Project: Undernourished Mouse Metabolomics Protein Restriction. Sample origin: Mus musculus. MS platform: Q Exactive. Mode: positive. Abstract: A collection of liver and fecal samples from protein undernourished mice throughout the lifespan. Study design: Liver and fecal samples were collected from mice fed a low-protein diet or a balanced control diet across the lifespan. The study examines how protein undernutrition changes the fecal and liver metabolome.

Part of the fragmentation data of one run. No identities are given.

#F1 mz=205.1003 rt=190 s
118.0667	343
130.0669	29
132.0826	94
142.0672	31
143.0750	44
144.0828	190
146.0621	846
159.0938	93
170.0622	56
188.0732	999

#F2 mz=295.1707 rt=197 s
84.0458	265
86.0979	999
120.0829	439
136.0781	104
165.0576	37
166.0892	206
182.0845	100
231.1166	130
277.1230	168
295.1699	79

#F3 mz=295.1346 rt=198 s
84.0458	215
86.0978	999
102.0566	37
120.0828	333
136.0781	102
165.0573	44
166.0890	154
182.0843	134
231.1164	113
277.1227	145

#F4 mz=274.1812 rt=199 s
72.0818	134
86.0978	835
87.0931	29
115.0885	999
121.0667	26
132.1041	638
143.0839	949
157.1360	84
203.1428	269
274.1792	56

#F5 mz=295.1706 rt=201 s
84.0457	26
86.0978	999
91.0557	48
119.0511	38
120.0829	64
136.0780	290
165.0574	32
182.0844	130
249.1636	27
295.1701	86

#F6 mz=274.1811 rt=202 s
72.0820	172
86.0978	801
87.0928	27
115.0885	970
132.1041	618
143.0839	999
157.1006	34
157.1358	56
203.1425	240
274.1797	60

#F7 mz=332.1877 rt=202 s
72.0821	154
84.0458	534
84.0822	188
86.0978	999
102.0566	984
132.1040	556
155.0841	400
173.0949	780
201.0902	780
259.1940	107

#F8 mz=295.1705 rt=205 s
86.0978	134
91.0558	155
119.0512	137
120.0831	66
121.0670	29
121.0865	30
136.0781	999
166.0894	41
249.1633	29
295.1713	81

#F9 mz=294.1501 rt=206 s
70.0664	63
72.0820	91
84.0821	104
86.0979	320
101.0727	316
120.0829	999
129.0678	128
149.0627	55
166.0891	739
223.1114	213

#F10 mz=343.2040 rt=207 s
70.0663	999
86.0979	307
116.0728	68
141.1047	55
155.0840	138
200.1428	175
212.1061	74
229.1582	111
309.1480	54
343.2021	240

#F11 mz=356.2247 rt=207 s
70.0663	33
83.0617	74
86.0980	47
93.0462	82
95.0618	128
110.0732	999
112.0886	60
156.0797	153
310.2180	173
356.2235	951

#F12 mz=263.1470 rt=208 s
56.0506	24
70.0663	127
86.0978	999
104.0545	63
133.0341	36
150.0609	145
263.1464	102

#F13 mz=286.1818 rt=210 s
70.0663	999
72.0819	23
81.0712	27
86.0980	133
116.0724	219
127.0887	300
143.1203	67
155.0841	223
229.1589	90
286.1812	105

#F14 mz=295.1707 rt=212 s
84.0457	61
86.0979	65
91.0557	195
119.0512	143
120.0828	184
134.0835	37
136.0780	999
162.0435	46
166.0891	79
295.1693	90

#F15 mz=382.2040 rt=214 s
60.0456	110
86.0978	543
110.0732	999
128.1090	75
136.0781	110
173.1313	456
178.1371	240
201.1265	228
223.1589	291
251.1540	306

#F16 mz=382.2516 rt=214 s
60.0456	89
86.0978	544
110.0732	999
136.0777	84
173.1313	389
178.1369	251
201.1269	172
223.1587	266
251.1539	291
382.2508	236

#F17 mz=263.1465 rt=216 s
56.0506	552
61.0118	325
86.0978	82
104.0546	999
116.0725	105
120.0828	132
123.1186	46
124.1223	48
215.1427	86
263.1463	150

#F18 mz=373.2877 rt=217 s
70.0664	50
72.0820	66
84.0822	999
86.0979	227
101.1090	41
129.1044	566
197.1682	47
242.1903	67
245.1897	34
373.2868	387

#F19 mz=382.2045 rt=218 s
60.0456	180
86.0979	809
87.0567	171
110.0732	977
136.0780	209
173.1314	999
182.0845	178
201.1270	354
223.1584	174
251.1539	269

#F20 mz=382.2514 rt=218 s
60.0456	168
86.0979	807
110.0731	999
136.0780	165
173.1313	996
182.0844	184
201.1267	404
223.1592	215
251.1542	314
382.2513	255

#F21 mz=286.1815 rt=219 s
70.0663	344
86.0978	488
116.0726	999
143.1203	282
171.1157	76

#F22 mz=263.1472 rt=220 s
56.0507	539
61.0118	290
70.0664	41
74.0612	46
86.0978	72
104.0546	999
116.0725	105
120.0828	136
215.1426	69
263.1460	171

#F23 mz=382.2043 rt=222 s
83.0618	60
86.0978	283
110.0731	999
173.1314	259
178.1367	155
182.0847	57
201.1268	121
223.1592	172
251.1544	243
382.2074	54

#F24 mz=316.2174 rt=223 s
62.0612	69
81.0713	147
84.0822	182
86.0978	189
102.0930	999
115.0407	41
123.1187	196
128.1089	45
199.1835	43
316.2170	597

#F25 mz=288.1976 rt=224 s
55.0553	47
72.0819	985
86.0978	483
113.0618	24
118.0881	27
129.1044	999
132.1041	182
143.1204	125
157.0997	383
171.1156	43

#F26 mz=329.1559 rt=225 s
70.0662	44
72.0820	21
86.0978	24
91.0557	217
119.0511	154
120.0827	95
121.0667	23
136.0780	999
166.0890	55
329.1547	43

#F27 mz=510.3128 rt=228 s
70.0663	61
83.0619	110
86.0980	229
95.0620	68
110.0732	999
178.1371	215
223.1588	178
251.1545	279
361.2032	67
510.3113	284

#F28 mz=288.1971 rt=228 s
55.0554	48
72.0820	999
86.0978	274
129.1044	966
132.1041	172
143.1201	29
157.0998	369
189.1264	47

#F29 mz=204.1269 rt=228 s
79.0556	49
81.0713	240
109.0666	999
111.0459	101
123.0824	325
127.0771	69
141.0933	95
151.0781	50
169.0887	628
187.0999	76

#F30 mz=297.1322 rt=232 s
56.0507	615
61.0118	339
74.0613	26
91.0557	20
104.0546	999
120.0828	192
166.0893	114
249.1274	32
297.1313	86

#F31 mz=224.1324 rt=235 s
58.0663	127
60.0821	80
79.0555	172
91.0557	191
93.0714	696
95.0505	42
119.0515	78
121.0668	257
165.0573	405
224.1317	999

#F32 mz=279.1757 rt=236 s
86.0978	78
103.0559	51
120.0828	999
132.1038	34
149.0258	222
173.0547	33
201.0496	85
219.0605	147
233.1693	25
279.1750	69

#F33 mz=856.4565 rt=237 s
70.0663	999
72.0821	186
86.0978	405
102.0565	98
127.0887	243
155.0840	580
256.1328	104
284.1291	487
397.2142	122
643.3410	302

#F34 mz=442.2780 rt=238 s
72.0820	680
107.0509	660
112.1138	54
149.0622	102
205.1368	182
206.1209	905
220.1372	58
277.1949	54
425.2494	63
442.2768	999

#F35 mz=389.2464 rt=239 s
60.0456	94
86.0978	999
87.0566	78
128.1092	57
136.0778	86
164.0732	148
173.1313	445
182.0839	107
189.1265	328
201.1264	250

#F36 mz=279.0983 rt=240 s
69.0711	105
86.0978	999
120.0828	75
149.0258	70
166.0889	49
201.0496	29
219.0603	39
279.0975	102

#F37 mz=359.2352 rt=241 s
69.0710	103
86.0978	999
87.0568	84
141.1047	106
155.1201	88
166.0890	55
183.1163	103
200.1428	295
228.1378	342
246.1486	71

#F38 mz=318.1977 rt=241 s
69.0710	113
86.0978	999
113.1081	40
121.1026	41
145.0999	67
146.0625	191
146.1196	60
188.0737	408
205.1007	337
281.2680	40

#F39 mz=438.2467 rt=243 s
72.0820	258
91.0557	61
119.0511	183
147.0464	999
203.1212	43
204.1053	509
274.1959	40
275.1797	76
292.2066	259
438.2456	391

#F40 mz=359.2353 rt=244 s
69.0711	111
86.0978	999
87.0569	102
98.0253	79
132.1038	53
141.1044	192
155.1203	253
183.1162	128
200.1427	859
228.1380	360

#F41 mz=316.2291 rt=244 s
69.0710	40
86.0978	999
132.1041	41
157.1362	530
185.1316	277

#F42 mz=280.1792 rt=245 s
86.0979	119
87.1011	48
103.0558	48
104.0593	46
120.0828	999
121.0863	959
234.1720	22
280.1780	128

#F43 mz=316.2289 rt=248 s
69.0711	53
86.0978	999
132.1040	74
157.1362	423
185.1315	306
203.1428	75

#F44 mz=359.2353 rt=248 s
86.0978	999
87.0567	85
98.0253	69
132.1041	62
138.0937	64
141.1046	130
155.1203	198
183.1160	182
200.1427	721
228.1381	281

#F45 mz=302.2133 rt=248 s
69.0710	36
75.0567	109
86.0978	999
132.1043	113
143.1203	556
171.1156	220
189.1266	38
302.2091	22

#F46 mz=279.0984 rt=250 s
86.0978	687
97.0664	53
103.0559	39
115.0772	52
120.0828	999
149.0258	206
166.0888	66
201.0494	104
219.0605	109
279.0977	306

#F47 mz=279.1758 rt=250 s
86.0978	933
97.0663	61
103.0558	52
115.0774	61
120.0828	999
149.0258	454
166.0887	85
201.0495	191
219.0602	283
279.1738	107

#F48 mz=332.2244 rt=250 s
60.0456	208
86.0978	870
87.0567	166
128.1089	81
132.1041	71
139.1141	32
173.1313	999
201.1267	423
203.1320	47
259.1942	43

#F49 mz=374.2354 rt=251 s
84.0457	170
86.0978	999
102.0563	116
126.0240	77
132.1041	157
157.1361	40
197.1317	86
215.1428	262
243.1374	333
261.1480	43

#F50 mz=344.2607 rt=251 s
55.0554	32
69.0711	36
72.0820	502
86.0978	999
185.1679	411
199.1833	35
213.1632	258
227.1794	20
245.1895	43

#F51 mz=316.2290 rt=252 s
86.0978	999
132.1040	47
157.1362	560
185.1315	301
245.1901	40

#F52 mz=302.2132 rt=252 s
86.0978	999
132.1041	124
143.1203	696
171.1157	252

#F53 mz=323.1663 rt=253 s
67.0554	29
79.0554	33
81.0711	35
93.0714	43
96.0825	35
124.0778	316
136.0780	437
164.0733	999
182.0843	914
195.1409	42

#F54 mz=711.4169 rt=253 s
70.0663	999
86.0977	227
141.1044	68
167.0841	256
185.0949	75
200.1421	128
229.1581	280
238.1223	168
483.2608	77
484.2837	330

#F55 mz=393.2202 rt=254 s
86.0978	624
87.0567	133
91.0556	127
120.0827	999
130.0672	235
141.1047	105
175.0896	146
200.1425	410
234.1271	465
262.1222	200

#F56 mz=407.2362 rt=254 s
83.0617	523
84.0459	522
86.0978	683
120.0828	999
132.1039	186
166.0889	527
196.1479	331
197.1314	255
214.1582	163
389.2234	391

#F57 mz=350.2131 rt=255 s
69.0710	46
86.0978	999
97.0666	42
99.0456	30
110.0732	72
120.0827	226
157.1361	446
166.0893	110
185.1318	252
225.0948	51

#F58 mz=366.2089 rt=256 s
60.0456	270
86.0978	450
87.0568	262
120.0829	999
144.0830	153
162.0943	133
173.1314	504
201.1269	187
207.1163	924
235.1118	244

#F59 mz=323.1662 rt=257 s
93.0714	51
96.0824	35
98.9406	36
114.0539	40
124.0779	238
134.8916	35
136.0779	543
164.0733	974
182.0842	999
282.1161	37

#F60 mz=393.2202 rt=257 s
86.0979	999
87.0567	154
120.0830	687
141.1047	137
155.1205	258
166.0891	113
183.1160	231
200.1429	887
228.1384	265
234.1282	185

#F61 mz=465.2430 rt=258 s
72.0819	92
84.0458	100
86.0978	999
102.0566	128
120.0828	287
141.0682	132
159.0789	154
187.0744	230
279.1744	229
300.1601	86

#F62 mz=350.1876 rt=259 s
86.0978	142
120.0829	999
135.0827	110
139.0779	51
153.0936	70
181.0891	160
191.1213	345
199.0999	159
219.1164	180
315.1497	73

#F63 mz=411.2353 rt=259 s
107.0509	324
108.0826	147
120.0828	47
138.0937	587
168.1046	175
180.1049	999
214.1258	41
274.1480	448
305.1910	66
411.2341	60

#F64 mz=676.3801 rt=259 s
70.0663	999
84.0458	73
86.0979	163
115.0885	235
120.0828	101
132.1046	79
198.1268	72
226.1223	314
297.1616	82
428.2568	515

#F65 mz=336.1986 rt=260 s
86.0978	753
97.0664	131
101.0615	80
120.0827	999
123.0824	111
143.1202	578
166.0889	258
171.1159	185
177.1056	234
205.1003	98

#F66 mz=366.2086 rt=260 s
60.0456	200
86.0978	742
87.0566	154
107.0873	22
120.0827	261
128.1090	103
166.0889	163
173.1313	999
201.1263	380

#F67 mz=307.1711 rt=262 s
124.0779	91
126.0933	74
136.0779	559
138.0936	553
152.0732	192
164.0732	999
170.0834	58
182.0843	339
289.1596	56
307.1697	116

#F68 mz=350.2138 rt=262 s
86.0978	999
120.0828	521
153.0935	50
157.1361	652
166.0889	155
181.0889	55
185.1315	329
191.1216	77
199.0995	64
219.1164	41

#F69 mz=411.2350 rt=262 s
107.0509	178
108.0825	65
120.0827	45
138.0937	308
162.0938	35
168.1046	83
180.1048	999
274.1479	215
305.1908	72
411.2336	51

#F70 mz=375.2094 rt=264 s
85.0411	391
132.0830	999
159.0943	377
169.0791	206
170.0634	130
171.0946	129
187.0899	473
199.0897	105
216.1167	563
244.1118	739

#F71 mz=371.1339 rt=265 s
106.0669	95
120.0829	58
148.0782	230
166.0891	999
167.0368	76
228.0361	21
273.1646	43
291.1753	153

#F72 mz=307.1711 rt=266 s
96.0823	52
124.0778	254
136.0780	604
138.0937	507
152.0736	133
164.0733	999
166.0894	87
182.0842	262
184.0999	73
289.1596	71

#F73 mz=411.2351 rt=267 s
107.0510	116
108.0825	41
110.0729	50
120.0827	50
138.0936	180
168.1046	45
180.1049	999
274.1483	99
305.1906	85
411.2315	30

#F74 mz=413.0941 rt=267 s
107.0509	202
113.0252	367
122.0985	446
125.0253	307
153.0207	530
165.0210	318
182.1206	629
271.0644	201
277.0386	999
307.2065	458

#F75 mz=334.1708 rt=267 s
105.0716	93
107.0509	578
133.0670	604
145.0672	410
161.0625	128
179.0735	103
187.0785	247
205.0890	207
263.1096	104
281.1216	999

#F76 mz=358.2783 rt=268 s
69.0711	51
86.0978	999
137.0619	37
199.1838	247
227.1790	198
241.1995	20
245.1898	53
269.1940	41
287.2073	23

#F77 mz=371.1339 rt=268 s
106.0670	93
148.0781	236
166.0891	999
273.1649	40
291.1751	137

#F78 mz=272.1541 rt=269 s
109.0666	135
111.0459	999
121.1033	134
123.1189	92
139.1138	94
167.1094	489
209.1203	162
219.1050	55
237.1158	78
255.1267	400

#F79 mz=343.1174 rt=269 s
79.0554	40
93.0712	38
107.0508	237
116.0726	26
130.0672	76
174.0400	999
202.0356	210
220.0463	653
237.0731	537
289.1856	25

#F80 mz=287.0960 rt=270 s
67.0190	37
91.0556	67
95.0506	28
111.0459	47
119.0512	193
123.0457	33
147.0464	482
167.0366	999
185.0469	40
287.0956	965

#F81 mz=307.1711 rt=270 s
96.0823	75
124.0778	391
136.0780	527
138.0936	428
152.0735	90
164.0733	999
166.0889	146
182.0842	263
184.1004	110
289.1597	87

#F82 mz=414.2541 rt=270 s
107.0509	268
122.0985	834
123.1018	253
182.1206	999
183.1241	362
247.1844	175
277.0391	179
278.0421	300
307.2070	488
308.2098	499

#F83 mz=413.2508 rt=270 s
107.0509	281
113.0252	158
122.0984	819
153.0208	218
164.1097	141
182.1206	999
247.1843	213
277.0387	447
307.2065	675
413.2494	166

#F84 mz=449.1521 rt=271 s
72.0819	137
85.0297	73
86.0978	224
119.0510	118
120.0825	59
147.0464	361
167.0367	675
171.1154	38
287.0959	999
308.1177	39

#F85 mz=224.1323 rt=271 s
58.0664	148
60.0821	90
79.0555	200
91.0558	174
93.0715	635
113.9655	46
119.0512	56
121.0668	202
165.0572	352
224.1317	999

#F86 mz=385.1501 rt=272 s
96.0823	53
107.0511	26
120.0827	49
121.0905	32
124.0778	240
138.0936	77
162.0940	28
180.1048	999
303.1751	381

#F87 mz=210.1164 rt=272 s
95.0870	91
96.0825	92
110.0618	62
123.0833	58
124.0778	999
164.1097	189
165.0934	91
168.1054	45
192.1055	95
210.1160	412

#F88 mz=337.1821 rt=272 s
55.0555	29
72.0821	100
96.0822	30
97.0664	23
123.0824	29
124.0778	196
136.0779	599
164.0733	999
182.0842	767
231.1738	60

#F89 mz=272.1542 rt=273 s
81.0712	140
109.0664	123
111.0459	999
121.1033	159
123.1189	172
139.1139	126
167.1095	431
209.1202	183
237.1156	98
255.1267	556

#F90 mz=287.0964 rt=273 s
67.0190	46
91.0557	57
107.0509	33
119.0511	195
121.0668	34
123.0461	33
147.0464	483
167.0366	999
185.0472	36
287.0957	935

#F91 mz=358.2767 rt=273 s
86.0978	999
137.0616	20
199.1837	276
227.1790	179
245.1895	41

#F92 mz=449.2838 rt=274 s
72.0820	269
86.0978	385
120.0828	328
143.1202	135
147.0465	350
167.0367	676
171.1157	116
279.1749	228
287.0959	999
308.1173	88

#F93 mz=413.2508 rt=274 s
97.0300	181
107.0509	448
122.0984	779
125.0254	372
182.1206	999
247.1843	229
271.0641	164
277.0385	143
307.2064	742
413.2491	220

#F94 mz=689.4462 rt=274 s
70.0663	999
86.0979	228
110.0731	849
178.1366	273
223.1584	279
229.1585	581
251.1541	230
439.2979	180
461.2923	112
689.4441	301

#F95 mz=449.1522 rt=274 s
72.0820	277
86.0978	390
119.0511	99
120.0827	360
143.1200	110
147.0464	380
167.0367	619
171.1152	135
279.1745	199
287.0959	999

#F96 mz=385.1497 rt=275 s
96.0824	21
120.0830	58
121.0907	29
124.0779	260
138.0937	80
162.0939	22
180.1050	999
303.1754	375

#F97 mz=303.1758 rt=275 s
96.0823	34
120.0829	89
121.0906	59
124.0779	322
134.0990	25
138.0937	101
162.0938	26
180.1050	999
257.0853	27
303.1751	82

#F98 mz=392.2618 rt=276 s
69.0711	50
81.0712	45
86.0978	999
97.0663	42
120.0828	336
199.1838	295
227.1791	135
233.1690	110
261.1643	57
279.1754	75

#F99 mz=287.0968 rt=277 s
67.0190	49
91.0557	74
95.0870	44
107.0508	70
119.0512	233
121.0666	108
147.0465	461
167.0367	999
175.0893	47
287.0960	989

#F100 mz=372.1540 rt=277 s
81.0711	33
95.0872	47
123.0825	99
126.0241	128
151.0779	999
222.0825	38
229.1258	47
234.0832	52
247.1369	135
372.1525	113

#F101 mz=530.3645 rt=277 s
70.0664	190
74.0613	111
86.0978	999
101.0725	126
185.1317	162
187.1472	562
215.1423	366
229.1584	112
316.2285	129
328.2292	147

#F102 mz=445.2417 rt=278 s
72.0820	669
86.0978	260
137.0621	999
173.1318	80
179.0732	162
245.1905	53
250.1477	595
267.1743	458
287.0594	53
445.2401	370

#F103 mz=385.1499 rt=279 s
96.0821	22
120.0828	47
121.0904	37
124.0779	235
138.0938	72
162.0940	33
180.1049	999
243.1529	51
260.0636	42
303.1754	448

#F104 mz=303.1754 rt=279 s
96.0823	41
120.0829	101
121.0906	53
124.0779	282
134.0988	32
137.0621	43
138.0939	89
180.1050	999
243.1535	64
303.1751	158

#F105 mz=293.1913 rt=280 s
69.0711	52
81.0713	64
86.0978	275
91.0557	41
93.0715	48
103.0559	51
120.0828	999
146.1201	225
275.2043	51
293.1876	63

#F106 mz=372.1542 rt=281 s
81.0713	41
95.0872	45
123.0826	77
126.0241	137
151.0780	999
222.0829	42
229.1263	42
234.0836	70
247.1371	142
372.1537	114

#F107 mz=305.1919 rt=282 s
67.0555	74
95.0870	74
108.0823	88
120.0828	117
124.0779	112
138.0936	149
166.0890	149
180.1049	999
245.1688	95
305.1909	131

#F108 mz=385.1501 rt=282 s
81.0712	26
96.0824	30
120.0831	55
121.0906	33
124.0778	290
138.0935	90
162.0940	32
180.1048	999
260.0634	30
303.1752	448

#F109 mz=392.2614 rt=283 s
81.0711	43
86.0978	791
97.0663	40
120.0828	999
199.1835	89
227.1788	49
233.1686	438
245.1896	49
261.1642	205
293.2159	55

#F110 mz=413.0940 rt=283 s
97.0301	374
107.0509	999
125.0255	754
147.0464	272
153.0205	281
169.0522	249
177.0579	362
271.0643	272
277.0384	355
413.0920	631

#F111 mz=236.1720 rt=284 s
56.0506	329
86.0978	308
87.0637	65
87.1010	98
104.0724	999
105.0748	168
133.1064	162
135.0859	79
171.1231	191
236.1698	451

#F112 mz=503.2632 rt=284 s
107.0509	212
138.0936	229
154.0888	56
212.1104	39
254.1217	65
260.1323	56
272.1323	999
366.1756	224
397.2186	39
503.2617	122

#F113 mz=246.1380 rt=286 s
81.0712	359
107.0872	271
109.0666	999
123.0824	183
123.1188	225
135.0828	414
169.0887	656
193.1253	480
211.1364	281
229.1465	189

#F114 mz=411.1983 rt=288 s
107.0509	98
117.0354	185
119.0510	140
145.0307	689
147.0464	534
149.0621	93
177.0575	999
235.1477	322
265.1587	230
411.1969	95

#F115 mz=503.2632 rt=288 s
107.0509	328
138.0937	357
154.0888	89
200.1103	43
212.1104	44
254.1214	79
260.1322	88
272.1324	999
366.1755	332
503.2623	122

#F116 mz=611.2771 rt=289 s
119.0873	64
126.0242	436
133.1033	72
211.1507	65
243.1780	65
335.2418	121
353.2531	170
478.2704	999
496.2818	322
514.2917	217

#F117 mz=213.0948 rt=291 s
67.0554	61
91.0557	608
107.0509	192
119.0512	999
137.0622	121
152.0647	85
167.0883	71
185.0996	76
195.0831	80
213.0944	545

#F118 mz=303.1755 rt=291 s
79.0555	31
81.0711	38
96.0823	83
120.0829	96
121.0906	53
124.0778	271
137.0618	122
138.0935	83
180.1048	999
303.1736	92
